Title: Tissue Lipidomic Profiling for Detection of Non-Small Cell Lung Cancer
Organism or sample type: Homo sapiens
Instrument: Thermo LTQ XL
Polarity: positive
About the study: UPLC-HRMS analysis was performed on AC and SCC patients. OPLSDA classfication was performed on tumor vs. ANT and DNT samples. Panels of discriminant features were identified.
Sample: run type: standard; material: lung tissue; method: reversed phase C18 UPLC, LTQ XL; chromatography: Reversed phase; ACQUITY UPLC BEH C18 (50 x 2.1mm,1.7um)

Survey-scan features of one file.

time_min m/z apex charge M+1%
15.47 308.2431 2.7e5 - -
15.47 338.2668 2.5e5 - -
15.47 113.1076 2.2e5 - -
15.47 336.3107 2.1e5 - -
15.47 209.2012 2.1e5 - -
15.47 146.0600 1.7e5 - -
15.49 365.0861 2.7e5 - -
15.49 142.0862 2.3e5 - -
15.49 736.6075 2.1e5 - -
15.49 299.2581 2.1e5 - -
15.49 135.1168 1.8e5 - -
15.49 556.4421 1.8e5 - -
15.51 601.5187 3.5e5 - -
15.51 276.2613 3.2e5 - -
15.51 345.0791 2.6e5 - -
15.51 280.1624 2.2e5 - -
15.51 155.1178 2.1e5 - -
15.53 136.0618 2.6e5 - -
15.53 722.7371 1.9e5 - -
15.55 392.2875 2.5e5 - -
15.55 300.2897 2.2e5 - -
15.55 759.5219 2.0e5 - -
15.55 620.5586 2.0e5 - -
15.55 485.2895 2.0e5 - -
15.55 121.1589 2.0e5 - -
15.55 925.7868 2.0e5 - -
15.57 526.3328 4.0e5 - -
15.57 267.1759 2.6e5 - -
15.57 163.1692 2.6e5 - -
15.57 305.2686 2.1e5 - -
15.57 913.7929 2.0e5 - -
15.57 337.3294 1.9e5 - -
15.59 940.8269 2.8e5 - -
15.59 360.3231 2.7e5 - -
15.59 176.1070 2.4e5 - -
15.59 756.7197 2.1e5 - -
15.59 1002.8317 2.0e5 - -
15.61 894.7025 3.2e5 - -
15.61 392.3133 2.9e5 - -
15.61 181.1221 2.5e5 - -
15.61 189.1233 2.4e5 - -
15.61 338.3204 2.3e5 - -
15.61 160.0968 2.2e5 - -
15.61 734.7376 2.2e5 - -
15.61 912.7869 1.9e5 - -
15.61 365.0751 1.6e5 - -
15.63 240.2321 2.7e5 - -
15.63 159.1015 2.5e5 - -
15.63 162.1025 2.3e5 - -
15.65 867.6834 3.7e5 1 59
15.67 137.0961 3.7e5 - -
15.67 198.1488 2.4e5 - -
15.67 268.2270 2.0e5 - -
15.67 241.2161 1.9e5 - -
15.69 736.7535 2.9e5 - -
15.69 281.2474 2.2e5 - -
15.69 246.2428 2.1e5 - -
15.69 237.1848 2.0e5 - -
15.69 620.5587 2.0e5 - -
15.69 495.3320 1.9e5 - -
15.69 166.1226 1.8e5 - -
15.71 140.0818 3.1e5 - -
15.73 865.7248 3.7e5 1 64
15.73 416.3926 2.6e5 - -
15.73 526.4312 2.5e5 - -
15.73 425.0608 2.5e5 - -
15.73 254.2476 2.5e5 - -
15.73 556.4418 2.4e5 - -
15.73 116.0708 2.3e5 - -
15.73 139.0753 2.1e5 - -
15.73 758.2208 2.0e5 - -
15.73 752.6382 2.0e5 - -
15.73 193.1223 2.0e5 - -
15.73 227.2005 1.9e5 - -
15.75 383.0762 3.9e5 - -
15.75 255.2316 2.2e5 - -
15.77 121.1284 2.3e5 - -
15.77 599.5031 2.1e5 - -
15.77 503.4419 2.0e5 - -
15.79 506.4243 3.4e5 - -
15.79 119.0898 2.5e5 - -
15.79 170.1539 2.2e5 - -
15.79 136.0757 2.1e5 - -
15.79 109.0764 2.0e5 - -
15.79 927.8045 2.0e5 - -
15.79 120.1102 1.9e5 - -
15.81 915.8117 3.0e5 - -
15.81 392.2875 2.8e5 - -
15.81 978.8313 2.2e5 - -
15.81 170.0661 2.2e5 - -
15.82 942.8467 3.5e5 - -
15.82 211.1327 2.1e5 - -
15.82 151.0865 1.9e5 - -
15.82 280.1624 1.8e5 - -
15.82 628.3757 1.7e5 - -
15.84 223.1692 2.1e5 - -
15.86 916.8300 3.6e5 - -
15.86 523.4719 2.8e5 - -
15.86 198.1237 2.1e5 - -
15.86 241.2161 1.8e5 - -
